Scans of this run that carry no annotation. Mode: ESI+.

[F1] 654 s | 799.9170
(117.088, 23)
(175.129, 41)
(227.196, 24)
(233.170, 36)
(291.215, 24)
(337.103, 100)
(338.104, 26)
(349.255, 17)
(389.245, 17)
(447.290, 22)
(483.379, 45)
(484.377, 32)
(505.341, 20)
(679.456, 18)
(744.835, 16)
(795.622, 18)
(796.650, 57)
(797.627, 48)

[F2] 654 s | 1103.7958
(99.083, 15)
(117.095, 14)
(175.131, 57)
(233.171, 15)
(242.179, 17)
(244.165, 17)
(264.181, 18)
(309.228, 25)
(331.222, 20)
(357.756, 22)
(386.768, 16)
(442.333, 18)
(474.357, 14)
(556.414, 15)
(1100.812, 45)
(1101.322, 40)
(1101.818, 35)
(1103.797, 100)

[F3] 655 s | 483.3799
(85.086, 6)
(99.095, 6)
(109.054, 5)
(172.166, 9)
(182.895, 7)
(227.136, 100)
(228.140, 10)
(239.138, 6)
(267.112, 6)
(278.125, 6)
(337.109, 12)
(424.992, 8)
(481.290, 7)
(483.380, 35)

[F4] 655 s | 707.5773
(309.275, 7)
(310.277, 6)
(311.294, 18)
(312.298, 4)
(365.134, 70)
(366.140, 17)
(704.522, 4)
(705.498, 6)
(705.558, 4)
(707.579, 100)

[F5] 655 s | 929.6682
(115.073, 63)
(157.121, 47)
(159.137, 57)
(175.130, 92)
(233.173, 47)
(244.163, 54)
(273.187, 22)
(291.212, 37)
(302.207, 24)
(360.255, 23)
(447.294, 29)
(447.811, 31)
(795.536, 21)
(926.697, 57)
(927.188, 37)
(927.631, 22)
(927.701, 41)
(929.668, 100)

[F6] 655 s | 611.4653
(111.078, 15)
(179.145, 9)
(233.110, 31)
(267.155, 13)
(275.161, 10)
(327.192, 75)
(328.196, 11)
(329.207, 100)
(330.199, 10)
(330.217, 12)
(354.276, 10)
(456.327, 9)
(608.492, 11)
(609.070, 13)
(609.409, 41)
(609.514, 36)
(609.736, 13)
(611.461, 48)

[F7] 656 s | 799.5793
(117.087, 14)
(175.130, 27)
(215.160, 14)
(233.164, 19)
(283.258, 14)
(291.214, 25)
(331.230, 16)
(337.102, 100)
(338.105, 27)
(483.379, 61)
(484.380, 28)
(563.374, 13)
(679.453, 15)
(795.572, 14)
(795.642, 20)
(796.643, 55)
(797.554, 28)
(797.653, 49)

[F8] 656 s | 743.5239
(117.086, 40)
(157.118, 22)
(175.129, 48)
(233.172, 45)
(262.251, 30)
(269.097, 19)
(273.184, 20)
(309.276, 100)
(447.291, 23)
(505.333, 29)
(544.508, 34)
(562.515, 49)
(563.371, 40)
(563.519, 21)
(621.417, 33)
(679.453, 23)
(724.572, 40)
(725.571, 24)

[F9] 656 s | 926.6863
(115.072, 25)
(117.086, 35)
(157.118, 28)
(175.129, 77)
(176.131, 20)
(186.119, 23)
(233.172, 56)
(234.175, 26)
(244.159, 46)
(291.215, 17)
(302.207, 27)
(621.416, 19)
(677.431, 18)
(679.456, 25)
(737.498, 26)
(853.579, 29)
(923.019, 29)
(926.686, 100)

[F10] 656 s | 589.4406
(111.041, 5)
(131.078, 4)
(150.129, 4)
(210.143, 4)
(217.115, 6)
(221.230, 4)
(277.142, 4)
(283.259, 4)
(305.112, 5)
(305.171, 100)
(306.179, 22)
(333.204, 9)
(385.311, 5)
(587.421, 11)
(587.554, 13)
(589.444, 27)

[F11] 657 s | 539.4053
(95.083, 10)
(99.043, 11)
(100.043, 10)
(105.064, 12)
(129.052, 8)
(131.065, 8)
(131.084, 8)
(133.096, 19)
(142.092, 9)
(147.114, 16)
(165.122, 9)
(175.108, 16)
(193.122, 33)
(256.260, 8)
(282.279, 44)
(283.163, 100)
(284.165, 24)
(285.173, 12)

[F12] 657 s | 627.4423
(117.085, 51)
(151.107, 31)
(175.128, 82)
(215.143, 32)
(233.168, 60)
(243.172, 28)
(313.195, 36)
(331.207, 35)
(345.201, 33)
(367.272, 28)
(389.247, 56)
(447.292, 100)
(505.326, 45)
(525.338, 28)
(563.380, 48)
(603.390, 33)
(621.420, 36)
(625.467, 47)

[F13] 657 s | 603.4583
(151.097, 5)
(209.109, 4)
(297.277, 5)
(317.169, 26)
(318.170, 8)
(319.184, 100)
(320.188, 15)
(345.200, 5)
(365.137, 9)
(366.144, 6)
(444.355, 9)
(601.436, 10)
(601.493, 6)
(603.459, 41)

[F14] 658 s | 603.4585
(307.189, 6)
(317.172, 11)
(319.185, 100)
(320.189, 15)
(365.139, 6)
(601.436, 5)
(603.461, 21)

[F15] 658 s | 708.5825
(227.195, 13)
(309.271, 5)
(311.288, 7)
(365.134, 100)
(366.138, 37)
(367.146, 6)
(706.591, 5)
(708.585, 77)

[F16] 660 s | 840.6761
(127.068, 9)
(133.087, 6)
(135.082, 7)
(227.198, 100)
(228.202, 22)
(229.204, 8)
(271.220, 12)
(280.266, 8)
(283.260, 11)
(315.263, 7)
(447.293, 8)
(664.618, 12)
(737.506, 6)
(837.541, 7)
(837.620, 6)
(837.656, 8)
(838.639, 9)
(840.666, 36)

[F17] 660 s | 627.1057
(115.071, 31)
(117.086, 62)
(175.129, 68)
(186.119, 58)
(233.171, 100)
(313.201, 28)
(331.204, 32)
(351.221, 30)
(389.249, 82)
(409.266, 58)
(447.291, 96)
(448.299, 49)
(503.310, 30)
(505.335, 78)
(563.378, 97)
(621.426, 79)
(622.421, 34)
(625.466, 45)

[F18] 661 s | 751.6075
(107.082, 4)
(117.085, 3)
(177.111, 6)
(221.152, 3)
(227.197, 49)
(228.205, 11)
(309.273, 15)
(310.278, 12)
(311.294, 12)
(311.327, 4)
(312.290, 5)
(354.355, 3)
(466.333, 3)
(688.493, 3)
(747.494, 3)
(748.508, 15)
(749.532, 11)
(751.603, 100)

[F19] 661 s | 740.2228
(115.072, 41)
(117.087, 67)
(157.120, 65)
(159.132, 31)
(175.130, 92)
(186.120, 47)
(233.172, 100)
(244.165, 27)
(269.099, 41)
(291.212, 35)
(308.144, 39)
(389.249, 35)
(447.292, 40)
(505.336, 52)
(563.377, 37)
(621.415, 47)
(679.461, 33)
(737.497, 46)

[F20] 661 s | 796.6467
(89.053, 9)
(99.074, 9)
(117.087, 22)
(157.121, 11)
(175.131, 25)
(227.200, 100)
(228.203, 24)
(233.167, 24)
(283.257, 16)
(309.278, 9)
(445.279, 13)
(487.373, 8)
(505.334, 16)
(563.365, 10)
(621.416, 12)
(679.460, 9)
(737.483, 14)
(796.643, 86)

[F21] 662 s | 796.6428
(99.076, 6)
(115.069, 6)
(117.087, 6)
(175.127, 12)
(226.949, 7)
(227.197, 100)
(228.201, 12)
(233.175, 8)
(234.179, 7)
(283.259, 6)
(337.099, 7)
(389.252, 9)
(438.276, 7)
(447.291, 10)
(505.331, 13)
(737.487, 6)
(737.529, 7)
(796.638, 43)

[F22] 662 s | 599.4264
(145.120, 8)
(151.107, 22)
(159.078, 7)
(179.105, 7)
(205.085, 7)
(243.178, 7)
(255.171, 7)
(261.181, 9)
(317.172, 10)
(319.188, 100)
(343.224, 11)
(344.229, 8)
(412.365, 7)
(443.347, 56)
(444.356, 22)
(485.372, 8)
(597.437, 11)
(599.434, 14)

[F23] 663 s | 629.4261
(117.085, 21)
(175.131, 18)
(186.119, 21)
(233.172, 27)
(283.260, 100)
(291.215, 19)
(371.242, 19)
(380.237, 21)
(387.234, 18)
(389.246, 28)
(409.268, 18)
(447.295, 25)
(448.298, 17)
(467.308, 22)
(505.333, 40)
(563.372, 34)
(621.415, 40)
(629.432, 71)

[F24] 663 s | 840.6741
(99.078, 8)
(133.090, 8)
(175.128, 8)
(227.197, 100)
(228.204, 13)
(277.223, 7)
(291.238, 10)
(298.263, 7)
(384.385, 9)
(427.290, 14)
(487.315, 10)
(621.413, 7)
(664.646, 8)
(679.489, 7)
(682.632, 13)
(795.550, 8)
(838.658, 9)
(840.664, 29)

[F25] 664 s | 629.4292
(157.119, 17)
(186.119, 18)
(283.262, 100)
(313.196, 13)
(389.248, 39)
(409.265, 18)
(409.763, 13)
(438.284, 23)
(438.786, 17)
(447.296, 34)
(448.286, 13)
(503.312, 15)
(505.335, 23)
(563.382, 24)
(621.417, 20)
(622.423, 12)
(627.467, 17)
(629.438, 50)

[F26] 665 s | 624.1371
(117.087, 67)
(157.117, 28)
(175.130, 62)
(186.122, 21)
(211.091, 36)
(233.172, 74)
(273.185, 25)
(291.214, 20)
(389.249, 62)
(390.258, 24)
(409.265, 30)
(438.288, 23)
(447.291, 100)
(505.332, 51)
(506.332, 29)
(563.374, 42)
(621.418, 44)
(622.417, 23)

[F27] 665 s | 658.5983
(121.073, 5)
(196.119, 5)
(225.078, 16)
(255.224, 5)
(309.276, 100)
(310.277, 22)
(311.298, 19)
(319.183, 8)
(333.171, 5)
(337.102, 9)
(345.239, 21)
(375.208, 6)
(377.317, 10)
(401.225, 7)
(403.254, 11)
(404.251, 12)
(549.335, 10)
(655.511, 6)

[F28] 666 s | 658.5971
(207.065, 6)
(225.073, 43)
(274.148, 4)
(309.277, 100)
(310.279, 26)
(311.291, 17)
(312.297, 6)
(317.167, 4)
(345.236, 9)
(361.216, 4)
(365.135, 5)
(403.235, 9)
(404.242, 9)
(655.485, 8)
(656.485, 6)

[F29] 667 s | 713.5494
(137.092, 7)
(227.196, 10)
(228.200, 10)
(262.247, 8)
(264.266, 6)
(271.231, 7)
(309.273, 7)
(323.256, 15)
(361.230, 9)
(417.227, 6)
(427.240, 9)
(645.446, 24)
(646.463, 7)
(709.583, 13)
(710.602, 16)
(711.541, 8)
(711.602, 12)
(713.555, 100)

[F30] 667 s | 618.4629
(117.089, 31)
(175.126, 19)
(201.152, 13)
(233.169, 18)
(240.093, 13)
(283.258, 14)
(284.266, 14)
(317.172, 13)
(371.236, 13)
(389.246, 17)
(395.365, 100)
(396.365, 17)
(439.384, 17)
(447.285, 18)
(505.335, 23)
(564.380, 16)
(615.452, 35)
(616.464, 38)

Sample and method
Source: Homo sapiens
Mass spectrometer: maXis
Study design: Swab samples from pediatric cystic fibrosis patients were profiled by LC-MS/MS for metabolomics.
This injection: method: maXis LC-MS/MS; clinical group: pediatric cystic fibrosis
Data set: Pediatric CF samples
